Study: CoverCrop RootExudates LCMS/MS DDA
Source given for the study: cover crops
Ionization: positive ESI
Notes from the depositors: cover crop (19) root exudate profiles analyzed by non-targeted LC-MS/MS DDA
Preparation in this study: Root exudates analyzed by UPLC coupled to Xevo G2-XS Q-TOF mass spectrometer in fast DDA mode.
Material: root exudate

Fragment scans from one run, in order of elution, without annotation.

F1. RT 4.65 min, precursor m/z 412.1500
strong (>30%): 330.099
medium (5-30%): 222.092 331.103 312.090
weak (<5%): 312.074 219.076 212.068

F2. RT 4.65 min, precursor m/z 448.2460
strong (>30%): 431.191 149.022 104.076 233.083 263.098 161.042 161.100 259.042 430.166 270.168 386.125 247.048 307.103 417.778 279.123 377.187 430.224 287.149 278.140 128.986 169.108 413.215 233.135 244.998 331.114 378.315 139.958 323.750 179.073 228.163 286.048 347.137 387.108 414.238 151.072 208.133

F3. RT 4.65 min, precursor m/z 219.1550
strong (>30%): 120.084
medium (5-30%): 120.075 201.042 137.116 144.083 108.088 171.109 131.084 141.012 121.080 117.061 177.111 93.070
weak (<5%): 138.063 176.061 137.110 117.075 117.070 121.089 129.073 133.095 147.031 148.077 174.133 204.100 138.089 175.080 217.092 115.053 191.074 109.001 121.104 72.045 108.081 151.094 156.048

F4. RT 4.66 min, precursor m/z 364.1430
strong (>30%): 149.024 207.067
medium (5-30%): 112.112
weak (<5%): 282.169 265.098 307.148 264.158 318.151 167.108 189.063 208.065 207.104 323.137 265.118 105.038 274.187 189.134 204.985 289.147 247.133 266.170 193.093 347.186 121.063

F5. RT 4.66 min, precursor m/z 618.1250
strong (>30%): 261.994 336.029
medium (5-30%): 265.107 233.962 292.001 252.006 207.069 292.015 278.995 188.022 277.992 262.996 143.985 158.000 247.986 247.976 280.003 175.999 188.012 337.050 266.109 189.024 158.009 235.008 305.101 293.007 190.008
weak (<5%): 123.010 509.219 337.116 190.016 337.030 452.223 193.975 455.150 248.990

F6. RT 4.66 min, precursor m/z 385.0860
strong (>30%): 179.030
medium (5-30%): 157.059 161.037 111.054 152.038 303.143 183.101 259.134 112.112 277.160 356.013 125.104 212.178 149.025 71.049 204.980 163.116 189.098 197.059 367.181 286.113 90.059 153.055 252.179 313.212 135.042 271.111 148.120 367.157 135.053 309.166 116.081 295.061 124.110 109.069 247.097

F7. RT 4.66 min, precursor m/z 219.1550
strong (>30%): 120.083
medium (5-30%): 137.105 178.131 106.066 131.023 121.077 117.071 147.033 137.128 150.033 202.047 137.118 144.090 138.093 93.059 141.011 132.078 160.114 77.038 128.058 107.076 136.115 121.085 116.054 160.081 173.096 183.079 108.082 82.033
weak (<5%): 133.087 137.098 187.084 189.062 96.080 107.068 130.061

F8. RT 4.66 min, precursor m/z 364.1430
strong (>30%): 149.024
medium (5-30%): 207.067 150.027 347.184
weak (<5%): 150.130 208.072 121.028 307.148 283.069 204.981 253.132 282.152 243.123 300.201 332.189 259.180 159.094 233.068 112.121 127.123 305.133 266.190

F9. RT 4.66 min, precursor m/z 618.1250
strong (>30%): 261.994 233.961 292.007
medium (5-30%): 252.013 336.027 277.992 188.015 158.003 265.109 252.001 278.996 233.993 149.032 207.063 337.034 234.004 335.106 262.996 158.012 247.988 143.988
weak (<5%): 207.074 601.148 234.967 248.992 276.999 145.979 279.998 336.167 253.016 220.946 250.756 220.959 259.979 516.176 368.972

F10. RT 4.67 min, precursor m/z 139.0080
strong (>30%): 121.029 93.034 65.039
medium (5-30%): 121.043 89.037 62.968 65.045 122.031 94.064
weak (<5%): 80.945 56.965

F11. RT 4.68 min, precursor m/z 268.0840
strong (>30%): 180.106 145.016
medium (5-30%): 150.028 186.089 151.027 186.040 152.029 209.081 181.106 149.022 177.073 213.099 254.988 119.089 93.994 144.055 222.110 98.022 140.029 157.087 167.080 168.070 149.100 117.148 153.070 168.085 150.020 100.112 113.081 186.154 241.150 137.056 150.073 97.086 187.037 199.112

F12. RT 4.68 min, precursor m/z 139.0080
strong (>30%): 121.030 65.038
medium (5-30%): 65.042 93.033 122.037 67.040 56.968
weak (<5%): 75.025 99.009 113.036 121.075 80.970 56.938 89.030

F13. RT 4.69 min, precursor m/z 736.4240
strong (>30%): 719.405 720.413 736.425 719.426 133.089
medium (5-30%): 177.114 155.071 305.156 133.083 673.331 680.193 133.100 134.091 481.274 177.106 219.134 349.185 675.393 437.240 499.277 217.111 261.136 89.059 221.140 631.361 492.159 99.046 536.318 327.194 89.064 155.078 357.114 83.054 716.820 217.102 87.042

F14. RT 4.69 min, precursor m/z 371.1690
strong (>30%): 300.060 354.110
medium (5-30%): 325.167 112.114 90.062 188.082 330.081 149.024 253.119 89.058 277.096 206.086 290.167 206.127 336.098 290.155 267.124 341.201 299.254 112.110 266.181 149.016 155.110 81.074 185.072 226.142 353.252 200.151 261.103 303.114 155.117 129.050 131.048 164.179 299.240 147.028

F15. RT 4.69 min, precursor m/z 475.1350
strong (>30%): 417.125 359.192 399.108 207.065 200.085 248.066 417.108 89.062 136.080 192.167 431.253 444.176 457.149 349.189 393.223 458.181 393.146 454.224
medium (5-30%): 259.086 458.144 272.172 243.087 359.066 248.086 360.241 458.159 327.158 434.225 146.127 87.044 379.183 158.060 309.112 165.121 454.733 304.089

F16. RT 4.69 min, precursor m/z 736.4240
strong (>30%): 719.413 133.088 719.394 720.410 89.061
medium (5-30%): 177.113 349.197 349.182 243.126 393.206 155.076 177.106 375.203 155.069 507.281 131.070 261.137 305.166 305.150 99.045 99.049 481.263 195.124 721.409 195.133 173.081 219.122 719.333
weak (<5%): 217.106 419.235 675.401 303.139 87.044 224.165 327.209 221.132

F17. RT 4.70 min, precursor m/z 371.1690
strong (>30%): 300.058 299.059 290.160 112.114 172.132 354.111
medium (5-30%): 305.164 300.073 160.090 303.141 347.168 284.062 89.061 203.152 295.089 155.106 135.082 328.092 191.079 288.075 157.046 273.042 312.064 268.225 195.100 329.102 149.020 125.063 165.983 201.093 236.025 280.116 193.091 195.077 198.058 282.122

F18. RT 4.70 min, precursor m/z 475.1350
strong (>30%): 417.106 417.125 458.164 267.036 375.165 430.203 311.117 111.045 153.088 149.022 100.115 378.077
medium (5-30%): 183.127 182.119 457.163 227.134 454.236 313.182 143.108 207.059 341.153 399.087 82.004 209.124 458.297 84.085 237.119 399.111 408.136 454.213 156.067 431.181 87.045 409.182 331.171 400.120

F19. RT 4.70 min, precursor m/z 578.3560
strong (>30%): 133.084 133.091 89.059 177.118 177.107
medium (5-30%): 87.046 221.138 147.103 191.131 265.119 561.359 187.097 467.183 296.211 196.138 357.041 131.073 297.065 149.026 556.119 299.090 397.252 175.147 230.091 175.100 413.174 499.077 305.094 337.099 386.250 404.174 486.419 518.231 337.053 73.070 339.081

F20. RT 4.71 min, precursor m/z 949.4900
strong (>30%): 949.483
weak (<5%): 822.270 749.536 339.184 700.324 451.147 942.718 296.235

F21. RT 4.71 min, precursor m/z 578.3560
strong (>30%): 133.085 89.058 177.114 133.093
medium (5-30%): 578.352 195.129 207.073 562.349 561.349 367.248 117.096 408.186 336.164 134.087 279.186 507.237 134.093 279.205 462.302 87.048 103.075 462.215 239.148 297.085 175.082 295.184 347.668 362.186 560.373
weak (<5%): 131.071 163.102 381.083 411.270 543.345 536.220 287.148

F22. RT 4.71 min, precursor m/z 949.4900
strong (>30%): 949.483
weak (<5%): 668.110 511.083 760.352 852.260

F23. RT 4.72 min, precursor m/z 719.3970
strong (>30%): 177.112 133.088 419.077 155.074 111.050 261.134 69.039 134.090 125.065 437.076 321.064 89.058
medium (5-30%): 221.145 169.089 495.116 393.215 545.129 347.174 649.128 131.070 134.031 289.076 566.259 438.089 239.150 304.139 129.056 321.076 107.067 142.056 438.113 287.155 367.044 283.172 155.065 289.060

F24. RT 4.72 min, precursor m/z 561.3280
strong (>30%): 133.086 89.059
medium (5-30%): 89.064 134.103 177.113 207.069 167.129 127.070 221.135 283.173 499.274 283.006 515.262 502.248 204.987 108.063 166.095 499.211 305.102 392.247 465.289 213.048 238.078 486.280 479.776 527.327 550.871 127.080 252.026 339.010 478.229 521.166 544.251 468.133 266.169 329.199

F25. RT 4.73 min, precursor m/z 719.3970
strong (>30%): 133.086 289.063 437.080 155.072 99.046 719.397 545.124
medium (5-30%): 177.115 701.353 658.331 89.058 87.045 680.738 437.060 239.159 177.122 702.285 321.069 675.304 326.217 261.144 663.251 268.026 626.335 662.195 89.065 464.209 673.189 127.043 189.141 327.215 417.275 551.153 646.152 169.090 207.062

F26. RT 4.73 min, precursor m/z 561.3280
strong (>30%): 133.086 89.060
medium (5-30%): 177.110 175.102 459.272 131.072 134.089 151.096 175.109 312.176 282.014 265.182 481.195 517.583 157.088 284.987
weak (<5%): 207.064 181.056 364.083 527.296 332.205 381.146 261.120 499.207 87.047 439.161 165.090 281.009 359.063 548.112 506.298 507.765 518.269 354.954 412.093 134.100

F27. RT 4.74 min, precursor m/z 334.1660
strong (>30%): 112.111
medium (5-30%): 125.073 123.083 83.090 171.081 157.096 210.117 253.159 161.080 229.164 134.098 234.116 317.198 252.183 152.135 266.224 293.145 171.075 252.106 150.092 70.072 176.149 262.147 94.065 289.115 203.990 152.062 234.146 137.104 252.157 255.255 178.125 253.148 218.000 84.094 108.083

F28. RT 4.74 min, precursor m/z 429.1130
strong (>30%): 215.054
medium (5-30%): 325.094 215.097 179.032 325.080 237.076 202.053 157.055 149.022 157.046 112.112
weak (<5%): 326.095 313.197 206.021 273.091 216.099 348.190 216.054 325.108 356.173 412.245 180.039 192.034 192.165 330.956 255.086 208.985 197.041 312.156 382.262 206.040 296.106 285.161 297.186 174.156 178.011

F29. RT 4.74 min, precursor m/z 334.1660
strong (>30%): 112.112
medium (5-30%): 253.157 234.150 165.023 236.137 153.033 252.164 154.085 152.071 136.079 117.071 218.120 273.250 128.014 290.209 205.142 163.105 289.112 143.030 316.233 239.159 153.067 235.104 252.088 115.062 276.110 105.072 277.204 252.174 192.110 94.064 211.118 302.131 97.091 236.090 191.039

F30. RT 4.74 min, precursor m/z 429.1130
strong (>30%): 215.053
medium (5-30%): 325.089 215.099 237.082 383.200 179.032 412.681 157.046 237.073
weak (<5%): 331.087 347.156 145.082 194.155 215.088 389.154 393.165 325.072 197.036 175.113 325.100 368.250 204.106 216.055 332.136 255.085 266.211 287.208 112.113 189.024 328.189 157.055 313.177 161.036 179.042 331.137 126.058

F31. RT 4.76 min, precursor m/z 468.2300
strong (>30%): 305.145 468.225 320.138 179.041 268.217 207.059 424.181 343.710 205.061 89.062 261.127 226.179 161.038 432.238 287.159 411.199 278.078 326.153 305.172
medium (5-30%): 228.162 305.203 243.175 219.113 296.118 319.130 119.092 215.101 369.019 369.134 386.147 393.186 451.085 97.104 219.030 273.124 320.163

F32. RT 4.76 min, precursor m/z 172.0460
strong (>30%): 117.069 94.031 115.057 127.057 154.061 129.073 94.025 104.051 112.967 104.059 117.080 144.078 129.069
medium (5-30%): 103.058 105.034 115.048 128.061 140.062 88.983 153.064 157.052 91.057 147.061 95.029 142.076 143.068 158.073 126.048 128.051 146.053 103.051 116.060 127.038 143.080 71.928 79.992

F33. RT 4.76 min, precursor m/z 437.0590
strong (>30%): 204.983 149.025 265.102 207.070 240.197 355.164 332.212 379.084 266.132 321.242 217.103 149.015 233.111 348.229 375.197 208.071 287.121
medium (5-30%): 329.138 274.096 100.109 274.114 169.054 199.135 273.092 356.156 363.155 355.126 379.114 356.117 265.117 160.988 278.091 320.165 420.253 374.155 213.007

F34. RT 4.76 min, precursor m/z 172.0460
strong (>30%): 117.069 115.061 94.032 128.064 143.083 104.050 129.063 76.020 127.049 129.072 71.036 94.027 89.942 158.118 130.066 157.091 127.058 158.072 157.085 91.056 104.061 131.091 157.064 115.051 144.080
medium (5-30%): 62.988 133.102 130.059 71.931 141.078 144.100 105.031 142.074 88.997 116.055 128.053

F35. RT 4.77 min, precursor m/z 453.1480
strong (>30%): 305.157
medium (5-30%): 306.163

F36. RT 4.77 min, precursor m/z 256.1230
strong (>30%): 98.026
medium (5-30%): 116.033 98.033 256.124 70.028 172.085 175.129 80.016 137.068 83.093 117.063 209.124 174.050 171.119 182.081 174.091 210.062 173.088 165.069 190.077 129.080 130.071 152.031 174.005 238.094 141.071 174.102 213.205
weak (<5%): 133.106 156.082 156.088 181.021 229.108 83.082 137.080 166.064

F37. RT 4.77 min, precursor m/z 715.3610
strong (>30%): 715.372
weak (<5%): 715.300 715.212

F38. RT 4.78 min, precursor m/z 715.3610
strong (>30%): 275.105

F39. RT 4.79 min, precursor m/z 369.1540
strong (>30%): 287.114 369.152 112.115 287.154 287.093
medium (5-30%): 149.031 192.074 251.164 104.074 351.195 115.040 209.059 81.066 241.126 209.106 193.085 210.088 351.223 149.021 156.140 288.171 191.070 249.132 288.088 277.106 70.072 197.046 220.139 269.144 240.100 286.112 121.024 126.137 281.145 142.980 281.061

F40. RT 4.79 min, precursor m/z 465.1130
strong (>30%): 407.094 291.082 251.103 259.082
medium (5-30%): 251.086 233.038 408.089 259.091 361.094 305.100 214.154 149.030 389.084 319.152 149.021 390.081 405.169 181.104 307.142 247.144 259.026 208.084 292.104 207.075 284.227 265.112 383.129 112.109 402.221 124.119 210.157 384.244 403.173 127.071 179.030 149.016
